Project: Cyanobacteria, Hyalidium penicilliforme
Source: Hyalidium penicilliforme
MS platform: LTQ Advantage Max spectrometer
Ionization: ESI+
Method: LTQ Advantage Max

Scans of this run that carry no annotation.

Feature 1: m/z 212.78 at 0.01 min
{"peaks": [[86.017, 62], [95.043, 175], [110.889, 83], [120.977, 132], [123.016, 54], [130.017, 111], [135.127, 219], [143.109, 63], [152.867, 41], [156.010, 110], [157.112, 94], [166.929, 95], [177.099, 262], [180.008, 94], [185.097, 60], [195.038, 999]]}

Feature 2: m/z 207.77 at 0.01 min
{"peaks": [[81.051, 86], [83.890, 89], [105.096, 102], [122.021, 102], [123.117, 78], [135.054, 188], [140.176, 166], [147.115, 106], [148.105, 757], [151.155, 177], [151.899, 238], [162.950, 128], [179.042, 56], [181.125, 142], [184.909, 999], [189.146, 70], [190.037, 198], [191.932, 193], [194.067, 158]]}

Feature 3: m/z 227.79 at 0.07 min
{"peaks": [[80.941, 62], [87.974, 85], [109.145, 149], [113.033, 81], [121.027, 116], [123.095, 77], [130.042, 120], [135.116, 80], [154.094, 55], [165.896, 75], [168.093, 84], [172.155, 83], [177.082, 999], [181.827, 69], [184.067, 49], [185.874, 160], [186.969, 63], [191.133, 115], [204.771, 54], [209.115, 295], [210.050, 317], [217.206, 123]]}

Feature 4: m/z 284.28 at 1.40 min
{"peaks": [[151.965, 999], [189.956, 59], [200.993, 59], [223.805, 50], [239.179, 96], [239.859, 69], [245.193, 66], [245.962, 73], [252.145, 199], [253.927, 171], [256.748, 63], [260.239, 91], [260.870, 414], [262.193, 123], [263.114, 53], [266.235, 659], [267.319, 53], [269.211, 48], [269.902, 187], [275.026, 355], [277.314, 67], [281.157, 66]]}

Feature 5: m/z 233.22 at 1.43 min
{"peaks": [[101.884, 88], [145.992, 160], [171.129, 192], [172.948, 166], [187.060, 999], [189.099, 920], [215.085, 330]]}

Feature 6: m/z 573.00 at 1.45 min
{"peaks": [[365.202, 247], [491.534, 285], [513.140, 224], [523.028, 149], [526.103, 250], [526.920, 999], [530.301, 158], [540.690, 206], [543.630, 302], [549.379, 580], [551.358, 338], [553.755, 313], [554.693, 369], [555.862, 216], [557.093, 327], [560.669, 330], [562.402, 143], [563.515, 247], [564.362, 243], [565.043, 319], [566.894, 205], [571.338, 604]]}

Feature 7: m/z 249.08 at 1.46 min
{"peaks": [[172.900, 96], [176.868, 72], [187.154, 182], [188.991, 999], [190.798, 93], [203.083, 51], [218.975, 169], [220.882, 89], [231.137, 262], [240.799, 44]]}

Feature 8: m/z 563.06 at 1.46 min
{"peaks": [[304.945, 62], [347.029, 56], [365.133, 999], [406.915, 338], [508.414, 41], [526.074, 94], [526.796, 595], [544.412, 91], [547.659, 56], [550.599, 55]]}

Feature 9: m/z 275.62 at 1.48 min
{"peaks": [[173.161, 169], [190.095, 313], [214.969, 202], [216.056, 223], [228.951, 598], [230.052, 156], [232.084, 280], [232.813, 561], [243.118, 141], [244.170, 135], [245.131, 258], [246.041, 659], [247.813, 404], [251.804, 254], [252.852, 103], [257.022, 413], [257.898, 999], [264.866, 116], [266.935, 138], [269.175, 230], [269.805, 677], [270.834, 194]]}

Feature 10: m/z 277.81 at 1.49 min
{"peaks": [[182.103, 165], [189.965, 121], [216.922, 534], [219.743, 268], [230.972, 201], [232.031, 306], [233.157, 245], [234.137, 179], [234.980, 286], [235.858, 147], [245.223, 211], [246.227, 244], [248.729, 783], [250.224, 390], [255.085, 187], [257.087, 204], [257.937, 845], [258.942, 999], [259.893, 957], [260.993, 140], [271.066, 198], [271.708, 278]]}

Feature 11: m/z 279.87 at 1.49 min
{"peaks": [[165.955, 102], [186.165, 169], [208.851, 165], [218.207, 147], [218.976, 123], [219.913, 458], [220.801, 93], [234.205, 241], [247.274, 262], [248.100, 349], [252.295, 221], [256.770, 500], [259.967, 142], [261.035, 136], [262.184, 999], [264.127, 140], [265.147, 269], [266.097, 117], [269.986, 309], [271.009, 176], [273.710, 244], [276.889, 99]]}

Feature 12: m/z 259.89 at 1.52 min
{"peaks": [[112.015, 999], [113.041, 45], [171.108, 52], [186.104, 60], [189.088, 106], [200.024, 188], [201.036, 141], [214.127, 378], [228.100, 59], [235.935, 110], [236.741, 417], [241.126, 107], [242.111, 193], [244.105, 57], [253.874, 78], [254.822, 84]]}
